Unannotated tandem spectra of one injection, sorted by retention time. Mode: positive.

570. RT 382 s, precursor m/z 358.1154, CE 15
<pre>
105.0258 [103]
109.0368 [112]
147.0540 [106]
165.0624 [109]
180.0757 [134]
184.0400 [106]
274.9654 [153]
299.0793 [128]
310.0732 [146]
358.1160 [1000]
</pre>

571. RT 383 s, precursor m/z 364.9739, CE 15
<pre>
104.0072 [163]
130.8942 [299]
139.9344 [184]
189.7960 [215]
202.9901 [1000]
231.0438 [210]
273.7229 [357]
288.0413 [399]
289.0456 [289]
311.0857 [184]
</pre>

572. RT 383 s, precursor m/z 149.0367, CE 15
<pre>
124.9148 [1000]
</pre>

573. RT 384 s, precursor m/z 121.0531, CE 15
<pre>
104.9913 [1000]
</pre>

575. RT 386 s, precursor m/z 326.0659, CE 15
<pre>
107.9778 [26]
108.9851 [56]
144.0439 [32]
165.0253 [1000]
166.0291 [97]
183.0286 [539]
184.0314 [84]
267.0164 [35]
274.8709 [14]
326.0671 [76]
</pre>

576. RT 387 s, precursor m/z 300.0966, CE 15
<pre>
119.0383 [1000]
130.9964 [552]
133.0458 [707]
157.0626 [517]
170.0847 [569]
174.9505 [552]
211.0577 [672]
257.0868 [569]
282.0943 [638]
297.0908 [552]
</pre>

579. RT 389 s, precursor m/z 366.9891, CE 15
<pre>
131.0309 [158]
165.0212 [179]
197.0060 [135]
203.0611 [168]
205.0459 [129]
233.0377 [217]
263.9720 [147]
269.1147 [125]
282.0163 [168]
329.7559 [1000]
</pre>

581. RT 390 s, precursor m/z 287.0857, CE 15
<pre>
131.0328 [417]
145.0062 [213]
147.0218 [470]
159.0163 [311]
161.0316 [273]
211.0634 [223]
229.0682 [1000]
251.0753 [215]
269.0829 [396]
287.0852 [960]
</pre>

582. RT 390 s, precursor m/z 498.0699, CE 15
<pre>
106.8921 [197]
148.9643 [51]
187.0354 [57]
209.0512 [52]
229.0676 [227]
230.0698 [48]
251.0777 [140]
269.0825 [215]
287.0854 [1000]
288.0888 [265]
</pre>

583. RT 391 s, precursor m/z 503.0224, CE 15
<pre>
105.0272 [202]
148.9650 [1000]
162.9344 [256]
198.9460 [214]
255.1050 [202]
327.0271 [203]
327.0595 [469]
329.0063 [283]
330.9810 [239]
503.0260 [506]
</pre>

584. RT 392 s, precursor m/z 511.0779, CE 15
<pre>
110.9303 [458]
119.0366 [529]
145.0094 [576]
149.0347 [623]
272.0669 [458]
277.0016 [505]
301.9550 [505]
320.0682 [694]
496.9949 [635]
511.0741 [1000]
</pre>

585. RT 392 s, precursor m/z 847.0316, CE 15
<pre>
175.9285 [414]
272.9290 [600]
278.1374 [443]
360.1001 [671]
400.9032 [414]
668.6517 [729]
727.2574 [414]
750.8458 [1000]
808.0706 [628]
812.1073 [414]
</pre>

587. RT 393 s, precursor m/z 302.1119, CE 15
<pre>
115.0109 [58]
143.0304 [57]
144.0448 [348]
164.1676 [68]
168.0164 [62]
218.8541 [56]
243.0620 [141]
244.0631 [90]
289.2528 [106]
302.1124 [1000]
</pre>

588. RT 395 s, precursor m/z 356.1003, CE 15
<pre>
107.0858 [1000]
126.1247 [487]
135.1154 [635]
136.1207 [581]
267.1169 [446]
274.1434 [405]
284.3470 [500]
293.0995 [473]
311.9338 [541]
347.3670 [460]
</pre>

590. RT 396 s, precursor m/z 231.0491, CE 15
<pre>
105.0691 [1000]
128.0610 [657]
147.0815 [743]
149.0592 [657]
152.0627 [657]
157.0646 [743]
158.0968 [857]
179.0678 [686]
188.0928 [686]
218.0703 [600]
</pre>

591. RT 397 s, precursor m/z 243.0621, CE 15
<pre>
108.0874 [852]
128.0631 [704]
131.0838 [556]
155.0830 [778]
162.9607 [593]
164.0681 [730]
171.1452 [556]
181.0502 [1000]
185.0480 [556]
228.0663 [629]
</pre>

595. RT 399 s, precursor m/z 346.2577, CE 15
<pre>
121.0685 [843]
136.9211 [784]
144.1001 [784]
160.0089 [549]
170.0750 [549]
217.0392 [824]
227.1819 [706]
235.0541 [981]
299.1321 [1000]
332.1512 [667]
</pre>

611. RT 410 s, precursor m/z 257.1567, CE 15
<pre>
109.9568 [642]
121.0221 [806]
123.0796 [1000]
128.0622 [582]
162.1103 [642]
173.9916 [716]
177.2069 [940]
227.1425 [985]
237.7907 [582]
246.0961 [597]
</pre>

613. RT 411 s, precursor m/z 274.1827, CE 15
<pre>
110.9995 [1000]
112.0040 [34]
119.0855 [19]
129.0106 [54]
129.0677 [18]
137.0966 [23]
161.1331 [34]
174.9610 [117]
211.1147 [25]
229.9347 [18]
</pre>

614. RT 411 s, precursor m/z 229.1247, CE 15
<pre>
100.8596 [760]
101.0730 [600]
110.9993 [980]
112.0013 [700]
112.9970 [1000]
126.9786 [820]
153.0676 [780]
160.1170 [900]
183.9439 [640]
184.1069 [680]
</pre>

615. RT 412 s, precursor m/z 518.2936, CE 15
<pre>
107.0889 [614]
205.0366 [367]
287.2421 [413]
309.0742 [358]
343.1836 [736]
343.1916 [395]
345.1641 [394]
345.2371 [339]
500.2842 [385]
518.2952 [1000]
</pre>

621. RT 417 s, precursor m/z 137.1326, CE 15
<pre>
132.9341 [1000]
</pre>

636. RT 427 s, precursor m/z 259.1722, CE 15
<pre>
144.0781 [979]
144.0876 [583]
147.0780 [688]
158.0643 [812]
175.0112 [438]
186.1287 [391]
213.1684 [417]
250.9225 [417]
254.7244 [396]
254.9476 [1000]
</pre>

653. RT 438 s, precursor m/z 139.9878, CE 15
<pre>
105.8968 [1000]
108.8548 [187]
113.9922 [428]
115.0516 [374]
116.8576 [165]
120.8375 [209]
124.0129 [275]
128.9370 [242]
135.9729 [319]
136.9741 [615]
</pre>

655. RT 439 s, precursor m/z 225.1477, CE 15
<pre>
100.9577 [89]
109.0647 [133]
123.0752 [79]
147.1124 [160]
149.0965 [84]
150.0280 [338]
152.9978 [102]
209.9658 [98]
212.8296 [84]
225.1492 [1000]
</pre>

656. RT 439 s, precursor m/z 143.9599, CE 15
<pre>
115.0545 [1000]
</pre>

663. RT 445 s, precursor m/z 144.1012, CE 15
<pre>
144.1028 [1000]
</pre>

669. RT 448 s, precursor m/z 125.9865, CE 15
<pre>
109.0757 [235]
112.7448 [1000]
</pre>

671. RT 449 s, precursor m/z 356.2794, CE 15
<pre>
117.9616 [875]
144.8894 [750]
215.0650 [771]
216.8577 [833]
222.7552 [938]
255.8829 [979]
285.1781 [1000]
327.9196 [792]
332.1929 [750]
334.2534 [833]
</pre>

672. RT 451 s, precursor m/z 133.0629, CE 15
<pre>
117.9600 [1000]
128.7546 [597]
</pre>

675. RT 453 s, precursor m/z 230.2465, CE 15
<pre>
132.0828 [1000]
</pre>

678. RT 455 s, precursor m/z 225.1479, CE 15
<pre>
122.0573 [229]
132.8444 [257]
138.1297 [165]
144.9942 [248]
151.0469 [257]
173.0794 [275]
178.9201 [330]
210.1225 [202]
210.9868 [229]
225.1513 [1000]
</pre>

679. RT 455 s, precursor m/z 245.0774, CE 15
<pre>
105.0700 [304]
147.1193 [370]
171.0658 [500]
190.9280 [413]
210.8748 [652]
216.0098 [522]
217.1428 [478]
231.1719 [498]
234.8282 [1000]
</pre>

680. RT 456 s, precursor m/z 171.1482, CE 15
<pre>
108.0661 [947]
131.0825 [842]
133.0503 [1000]
</pre>

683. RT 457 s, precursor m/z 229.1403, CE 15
<pre>
102.9556 [463]
127.0158 [708]
149.1302 [756]
154.0499 [559]
169.0291 [1000]
197.0891 [366]
</pre>

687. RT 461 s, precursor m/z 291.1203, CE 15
<pre>
132.9022 [500]
133.2016 [647]
135.8633 [794]
218.1295 [706]
250.6303 [1000]
</pre>

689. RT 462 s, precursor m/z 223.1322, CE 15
<pre>
109.9694 [646]
118.0680 [1000]
125.9700 [438]
155.9710 [521]
195.1017 [604]
204.1400 [417]
</pre>

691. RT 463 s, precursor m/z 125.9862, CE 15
<pre>
101.7294 [727]
103.7559 [296]
104.5636 [288]
110.8315 [364]
111.2706 [864]
111.3781 [1000]
117.8730 [333]
119.7521 [485]
120.1805 [288]
124.3514 [273]
</pre>

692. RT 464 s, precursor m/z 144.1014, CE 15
<pre>
101.0399 [755]
144.1027 [1000]
</pre>

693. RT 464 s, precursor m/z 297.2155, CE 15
<pre>
140.1433 [585]
147.1151 [610]
156.1356 [1000]
156.1430 [756]
188.0786 [951]
199.0997 [683]
223.2164 [683]
226.2368 [659]
269.2191 [585]
283.9083 [561]
</pre>

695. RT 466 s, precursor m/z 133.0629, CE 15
<pre>
101.8568 [570]
105.0667 [1000]
106.0637 [509]
115.1266 [645]
130.9744 [653]
</pre>

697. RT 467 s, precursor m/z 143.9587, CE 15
<pre>
119.9969 [1000]
</pre>

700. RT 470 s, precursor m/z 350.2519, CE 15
<pre>
183.0696 [1000]
193.7944 [889]
232.1401 [750]
</pre>

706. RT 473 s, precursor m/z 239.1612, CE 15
<pre>
105.0049 [717]
118.9461 [587]
124.1614 [522]
130.0824 [543]
138.9632 [1000]
164.9936 [761]
169.0832 [564]
190.1504 [804]
207.7670 [630]
208.9457 [783]
</pre>

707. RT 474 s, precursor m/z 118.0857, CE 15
<pre>
108.5555 [1000]
116.0712 [383]
</pre>

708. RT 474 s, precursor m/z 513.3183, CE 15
<pre>
143.0689 [508]
171.8495 [831]
292.7070 [407]
411.7818 [441]
439.7563 [1000]
440.5163 [627]
442.5192 [983]
456.3094 [458]
461.8406 [407]
481.8264 [390]
</pre>

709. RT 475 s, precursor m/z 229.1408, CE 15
<pre>
100.9566 [667]
152.7682 [444]
174.1247 [500]
187.0783 [1000]
</pre>

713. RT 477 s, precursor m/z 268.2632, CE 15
<pre>
107.0518 [366]
128.1558 [652]
135.0427 [1000]
146.1378 [870]
151.0554 [326]
189.8594 [607]
226.1560 [413]
227.1259 [457]
247.9499 [413]
256.0584 [413]
</pre>

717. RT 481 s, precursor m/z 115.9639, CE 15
<pre>
111.3097 [500]
112.3457 [768]
112.6438 [467]
113.5293 [601]
114.1578 [556]
114.1904 [1000]
</pre>

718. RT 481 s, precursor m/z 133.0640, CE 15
<pre>
101.6418 [424]
117.9577 [485]
119.9553 [1000]
127.9522 [667]
</pre>

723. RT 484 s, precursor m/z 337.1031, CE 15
<pre>
102.9499 [768]
142.0056 [679]
148.8331 [768]
199.0108 [1000]
227.8034 [875]
246.1911 [750]
248.1537 [714]
258.1377 [821]
258.2069 [964]
282.9712 [857]
</pre>

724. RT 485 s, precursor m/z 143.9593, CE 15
<pre>
119.1160 [1000]
</pre>

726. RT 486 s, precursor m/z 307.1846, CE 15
<pre>
108.0446 [532]
118.8698 [298]
125.0590 [596]
154.0580 [447]
156.0758 [1000]
209.1190 [489]
232.9496 [617]
245.1026 [359]
247.1625 [468]
</pre>

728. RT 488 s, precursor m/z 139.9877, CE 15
<pre>
101.4381 [1000]
133.1004 [278]
134.3582 [296]
139.9853 [352]
</pre>

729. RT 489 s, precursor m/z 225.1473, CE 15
<pre>
100.9586 [686]
101.9649 [628]
105.0689 [566]
118.9670 [829]
135.0442 [628]
136.0494 [628]
184.1126 [1000]
225.1438 [543]
</pre>

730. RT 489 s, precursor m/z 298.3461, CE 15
<pre>
107.0861 [500]
119.9553 [1000]
138.9683 [527]
177.1064 [467]
</pre>

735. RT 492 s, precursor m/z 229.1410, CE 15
<pre>
100.0780 [734]
101.9581 [556]
138.9104 [519]
157.0894 [556]
157.9479 [592]
192.1261 [741]
214.1037 [852]
214.1145 [556]
223.7531 [556]
224.9107 [1000]
</pre>

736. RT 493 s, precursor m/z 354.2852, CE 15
<pre>
131.0874 [667]
159.1312 [515]
164.8724 [721]
223.9243 [424]
268.2611 [818]
284.2256 [1000]
296.7722 [697]
311.3578 [697]
318.7708 [545]
350.7307 [667]
</pre>

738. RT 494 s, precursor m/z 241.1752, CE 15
<pre>
99.9912 [757]
121.1642 [838]
141.0072 [892]
151.1265 [1000]
167.0058 [784]
175.8144 [946]
192.0999 [676]
205.9234 [811]
209.9619 [811]
223.2717 [676]
</pre>

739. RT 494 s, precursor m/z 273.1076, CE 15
<pre>
180.9944 [1000]
181.0841 [281]
222.8407 [250]
228.1745 [516]
229.7752 [266]
260.1386 [594]
261.8209 [344]
269.9195 [562]
</pre>

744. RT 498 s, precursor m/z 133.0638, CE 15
<pre>
100.9575 [1000]
</pre>

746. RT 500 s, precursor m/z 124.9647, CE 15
<pre>
109.0291 [1000]
</pre>

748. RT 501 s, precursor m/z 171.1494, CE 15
<pre>
108.1379 [257]
113.9674 [1000]
119.1429 [253]
129.9428 [729]
130.8546 [351]
133.0633 [852]
141.0164 [284]
143.0507 [282]
152.0115 [310]
164.0792 [284]
</pre>

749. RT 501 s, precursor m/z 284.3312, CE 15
<pre>
168.0755 [319]
181.8754 [569]
202.1173 [292]
222.2362 [472]
240.2310 [208]
244.9351 [319]
250.9386 [486]
258.9437 [208]
271.3285 [1000]
275.8130 [250]
</pre>

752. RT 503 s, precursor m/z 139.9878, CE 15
<pre>
115.0985 [1000]
118.0505 [505]
129.0903 [760]
137.0006 [434]
</pre>

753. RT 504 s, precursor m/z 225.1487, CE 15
<pre>
119.0856 [513]
134.1010 [250]
149.1196 [263]
163.8022 [513]
176.8520 [446]
195.1009 [395]
198.9062 [263]
200.9540 [355]
202.9391 [290]
225.1496 [1000]
</pre>

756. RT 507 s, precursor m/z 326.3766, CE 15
<pre>
151.0618 [691]
155.0852 [793]
156.8756 [487]
174.8665 [1000]
179.0824 [769]
215.9732 [949]
285.2469 [769]
288.0580 [769]
289.1611 [641]
326.3725 [539]
</pre>

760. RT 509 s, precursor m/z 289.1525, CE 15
<pre>
137.0581 [398]
163.1387 [1000]
176.0130 [667]
257.0940 [355]
</pre>

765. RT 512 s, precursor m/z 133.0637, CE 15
<pre>
103.9852 [686]
106.0470 [1000]
107.0654 [562]
114.9611 [543]
118.0670 [771]
120.9304 [571]
126.9571 [428]
131.0900 [400]
133.0629 [600]
</pre>

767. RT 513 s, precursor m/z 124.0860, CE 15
<pre>
124.0878 [1000]
</pre>

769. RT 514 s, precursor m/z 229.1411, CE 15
<pre>
103.9626 [395]
221.5238 [1000]
</pre>

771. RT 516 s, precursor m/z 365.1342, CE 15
<pre>
131.0006 [273]
203.8223 [206]
204.0628 [195]
216.1539 [323]
220.8025 [206]
270.1846 [206]
279.2367 [228]
299.1794 [245]
327.0006 [312]
365.1335 [1000]
</pre>

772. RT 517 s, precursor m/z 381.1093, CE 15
<pre>
153.0177 [469]
162.0642 [1000]
183.1545 [694]
199.8282 [449]
202.0471 [755]
279.7691 [490]
311.0799 [469]
341.0934 [592]
344.7916 [592]
352.8604 [979]
</pre>

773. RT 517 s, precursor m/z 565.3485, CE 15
<pre>
246.2747 [333]
246.8611 [1000]
272.8544 [344]
283.1247 [365]
295.8975 [430]
391.1904 [344]
399.1076 [473]
418.8886 [409]
431.1636 [387]
464.8525 [344]
</pre>

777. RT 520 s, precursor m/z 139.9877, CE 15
<pre>
103.0021 [489]
103.8858 [319]
105.1318 [404]
118.0973 [532]
121.8916 [1000]
122.9578 [362]
127.1304 [569]
</pre>

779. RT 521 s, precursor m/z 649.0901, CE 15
<pre>
115.0515 [186]
218.1242 [355]
291.2297 [355]
336.1274 [1000]
351.0988 [204]
362.3024 [222]
446.9660 [470]
466.8867 [701]
487.8463 [310]
633.0562 [204]
</pre>

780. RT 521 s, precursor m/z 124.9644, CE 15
<pre>
125.0814 [1000]
</pre>

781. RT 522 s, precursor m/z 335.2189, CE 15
<pre>
126.1662 [600]
134.0986 [422]
189.9301 [311]
215.8887 [489]
285.7651 [1000]
298.0239 [645]
309.3036 [533]
311.0780 [844]
</pre>

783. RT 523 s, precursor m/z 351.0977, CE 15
<pre>
178.0249 [1000]
198.2249 [415]
206.8147 [306]
211.7596 [592]
272.0378 [385]
290.9073 [405]
312.1966 [326]
317.7399 [306]
323.9507 [345]
327.2065 [405]
</pre>

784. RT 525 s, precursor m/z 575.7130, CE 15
<pre>
125.8493 [975]
224.0728 [600]
233.1901 [500]
234.1923 [725]
324.8250 [500]
393.2120 [1000]
474.8041 [975]
480.2302 [975]
532.8309 [950]
534.4589 [625]
</pre>

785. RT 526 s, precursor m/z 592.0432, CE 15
<pre>
157.0838 [1000]
185.8926 [800]
221.1416 [743]
281.1752 [657]
301.8471 [857]
347.8405 [886]
410.8423 [457]
429.3779 [543]
455.7511 [800]
539.2755 [428]
</pre>

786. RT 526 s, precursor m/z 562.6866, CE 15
<pre>
130.9336 [611]
227.1259 [500]
299.9528 [1000]
335.1239 [556]
343.2239 [499]
423.7170 [833]
481.4714 [722]
518.0978 [417]
</pre>

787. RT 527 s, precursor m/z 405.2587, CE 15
<pre>
137.1308 [1000]
173.0100 [500]
182.0101 [867]
225.8810 [800]
333.0289 [733]
335.8378 [500]
</pre>

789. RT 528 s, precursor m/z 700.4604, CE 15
<pre>
101.0704 [712]
124.0811 [794]
180.0384 [671]
225.2309 [644]
231.0502 [616]
275.0851 [671]
291.2300 [1000]
322.2668 [685]
521.8898 [658]
671.8423 [644]
</pre>

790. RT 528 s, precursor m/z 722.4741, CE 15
<pre>
138.1183 [411]
146.0942 [411]
210.1186 [505]
227.1917 [463]
369.2638 [505]
451.2263 [769]
495.2579 [1000]
507.3044 [495]
539.2726 [432]
722.4693 [474]
</pre>

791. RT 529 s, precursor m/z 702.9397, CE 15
<pre>
185.0770 [252]
224.0011 [1000]
253.8300 [272]
294.2081 [262]
420.8292 [311]
471.9883 [301]
505.4400 [427]
661.8930 [447]
670.3866 [330]
702.9412 [592]
</pre>

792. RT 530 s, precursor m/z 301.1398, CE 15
<pre>
141.0702 [533]
143.0852 [1000]
181.1654 [500]
183.8528 [600]
221.8820 [500]
</pre>

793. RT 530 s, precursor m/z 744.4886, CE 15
<pre>
293.7113 [914]
295.9413 [914]
417.9795 [743]
474.4399 [829]
499.2806 [743]
541.9205 [857]
587.5867 [1000]
643.4376 [771]
656.6813 [800]
744.4857 [800]
</pre>

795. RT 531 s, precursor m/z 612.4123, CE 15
<pre>
182.0857 [716]
233.9650 [880]
260.9040 [612]
324.1027 [731]
334.8560 [866]
398.8867 [880]
423.1389 [1000]
467.0809 [821]
501.1039 [627]
606.3827 [657]
</pre>

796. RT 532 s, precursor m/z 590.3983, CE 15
<pre>
102.0642 [712]
135.1155 [699]
289.3589 [411]
291.2315 [493]
302.9371 [753]
353.2510 [493]
407.2009 [740]
449.5046 [1000]
462.7389 [438]
495.2272 [822]
</pre>

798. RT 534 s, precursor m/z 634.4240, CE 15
<pre>
125.0003 [404]
186.0270 [404]
295.1878 [526]
311.1611 [456]
312.0784 [386]
384.7917 [509]
390.9679 [631]
409.7353 [614]
485.8235 [1000]
628.8876 [614]
</pre>

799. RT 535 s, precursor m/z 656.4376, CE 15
<pre>
119.0501 [524]
227.1953 [288]
227.2015 [271]
227.2104 [279]
385.1775 [246]
537.1436 [344]
562.0391 [262]
621.3873 [1000]
623.0811 [492]
634.3246 [443]
</pre>

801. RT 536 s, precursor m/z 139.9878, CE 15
<pre>
110.0898 [426]
115.0833 [295]
122.0698 [229]
124.9145 [328]
124.9833 [245]
125.8319 [1000]
130.1047 [361]
</pre>

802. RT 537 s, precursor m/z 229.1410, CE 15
<pre>
100.9575 [319]
107.0835 [1000]
173.0921 [362]
203.1694 [422]
217.8703 [553]
223.0764 [447]
</pre>

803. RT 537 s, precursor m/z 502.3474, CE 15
<pre>
103.0404 [457]
120.0839 [457]
187.1203 [1000]
309.3472 [783]
364.3061 [587]
405.5003 [783]
451.2322 [565]
459.1825 [565]
465.3784 [826]
484.2208 [565]
</pre>

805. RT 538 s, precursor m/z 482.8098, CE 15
<pre>
154.9764 [250]
182.0574 [268]
227.2037 [339]
228.2039 [1000]
272.2196 [339]
399.0218 [447]
433.1536 [322]
433.7428 [607]
</pre>

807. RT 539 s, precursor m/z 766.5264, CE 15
<pre>
174.8130 [293]
247.2030 [650]
262.0746 [344]
273.2207 [319]
390.3204 [370]
453.8033 [300]
482.7424 [319]
485.9418 [351]
688.4136 [312]
766.5245 [1000]
</pre>

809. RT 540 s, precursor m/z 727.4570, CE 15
<pre>
266.8441 [62]
312.1223 [77]
315.7346 [51]
317.1109 [52]
429.7260 [55]
440.0216 [52]
576.4376 [59]
588.5414 [64]
624.0004 [51]
727.4571 [1000]
</pre>

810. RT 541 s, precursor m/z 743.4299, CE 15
<pre>
287.2957 [338]
292.3568 [635]
293.8652 [1000]
321.9487 [392]
332.8732 [311]
333.8889 [459]
549.1227 [567]
574.8414 [324]
602.6453 [311]
743.4346 [554]
</pre>

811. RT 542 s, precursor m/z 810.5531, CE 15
<pre>
247.2081 [212]
291.2320 [191]
342.1825 [361]
376.3077 [191]
424.3292 [361]
554.8749 [850]
703.6177 [234]
758.3409 [297]
761.7714 [212]
810.5610 [1000]
</pre>

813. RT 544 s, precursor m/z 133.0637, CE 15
<pre>
100.9545 [447]
104.0806 [426]
110.0025 [681]
111.0918 [1000]
115.0920 [702]
</pre>

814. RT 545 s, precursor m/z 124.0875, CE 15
<pre>
112.6427 [1000]
</pre>

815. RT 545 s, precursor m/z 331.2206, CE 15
<pre>
114.0655 [449]
134.9680 [898]
230.1169 [306]
242.1417 [1000]
285.0494 [286]
292.2344 [1000]
320.7771 [388]
</pre>

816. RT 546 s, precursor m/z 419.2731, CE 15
<pre>
147.0009 [356]
224.7551 [322]
233.0230 [373]
256.7431 [1000]
280.0441 [337]
304.2371 [339]
332.6832 [407]
356.7453 [525]
385.4624 [390]
419.2773 [615]
</pre>

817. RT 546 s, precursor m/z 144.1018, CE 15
<pre>
144.0768 [358]
144.1024 [1000]
</pre>

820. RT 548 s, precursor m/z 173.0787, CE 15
<pre>
130.0673 [408]
132.0581 [551]
144.0791 [571]
150.0239 [366]
158.0962 [367]
163.0169 [449]
166.1890 [1000]
</pre>

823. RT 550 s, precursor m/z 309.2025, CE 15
<pre>
108.0435 [1000]
154.0621 [389]
156.0726 [547]
156.0768 [771]
157.1650 [354]
173.0555 [389]
230.0771 [381]
258.9679 [389]
280.1772 [336]
307.3678 [381]
</pre>

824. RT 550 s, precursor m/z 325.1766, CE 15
<pre>
121.1013 [909]
129.0251 [955]
172.8628 [477]
176.8578 [500]
186.2226 [568]
218.2099 [932]
265.2286 [1000]
268.1693 [705]
298.8480 [523]
309.2056 [568]
</pre>

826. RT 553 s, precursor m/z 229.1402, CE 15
<pre>
116.6395 [475]
161.0835 [425]
201.9167 [262]
229.1405 [1000]
</pre>

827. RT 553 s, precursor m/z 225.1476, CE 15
<pre>
103.0537 [750]
104.0832 [969]
134.0952 [906]
135.0975 [708]
142.0172 [656]
149.0965 [1000]
168.0789 [856]
195.0958 [812]
197.0816 [750]
225.1487 [945]
</pre>

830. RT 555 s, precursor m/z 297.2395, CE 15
<pre>
114.8930 [627]
141.0501 [418]
169.0972 [403]
172.0719 [1000]
240.2647 [433]
243.3042 [791]
257.8578 [806]
257.9857 [552]
260.0410 [537]
297.2423 [582]
</pre>

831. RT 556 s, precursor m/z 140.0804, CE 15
<pre>
102.5279 [373]
122.0708 [339]
122.6101 [388]
134.8994 [1000]
</pre>

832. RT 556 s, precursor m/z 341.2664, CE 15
<pre>
128.8752 [300]
190.1998 [1000]
209.8670 [580]
231.0023 [620]
247.1129 [420]
256.0586 [378]
257.8137 [320]
296.7139 [600]
313.0792 [420]
326.2798 [420]
</pre>

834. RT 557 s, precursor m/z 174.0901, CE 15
<pre>
112.0506 [375]
117.1256 [900]
132.9653 [850]
134.0676 [475]
140.0810 [922]
141.8846 [375]
141.9696 [825]
155.9028 [450]
161.8228 [1000]
166.9499 [471]
</pre>

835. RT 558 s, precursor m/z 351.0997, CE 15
<pre>
136.1511 [369]
255.1920 [1000]
256.7824 [354]
309.3248 [446]
309.8778 [369]
314.2148 [323]
323.6734 [431]
327.9842 [354]
343.8915 [600]
347.0160 [431]
</pre>

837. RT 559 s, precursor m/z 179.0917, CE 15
<pre>
104.1167 [451]
108.0536 [935]
135.0925 [798]
146.0802 [615]
153.9469 [517]
156.9389 [593]
160.1086 [1000]
163.0590 [479]
169.0733 [866]
169.1963 [889]
</pre>

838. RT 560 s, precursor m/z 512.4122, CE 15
<pre>
133.0864 [925]
138.0143 [675]
140.8856 [725]
203.9950 [675]
243.1665 [625]
309.9247 [700]
388.0049 [650]
416.2735 [1000]
454.9519 [650]
489.1076 [775]
</pre>

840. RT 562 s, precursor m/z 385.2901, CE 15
<pre>
119.0833 [412]
179.1069 [293]
207.1214 [414]
272.9326 [380]
358.7808 [449]
370.6880 [501]
385.2934 [1000]
</pre>

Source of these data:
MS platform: Waters SYNAPT G2-S
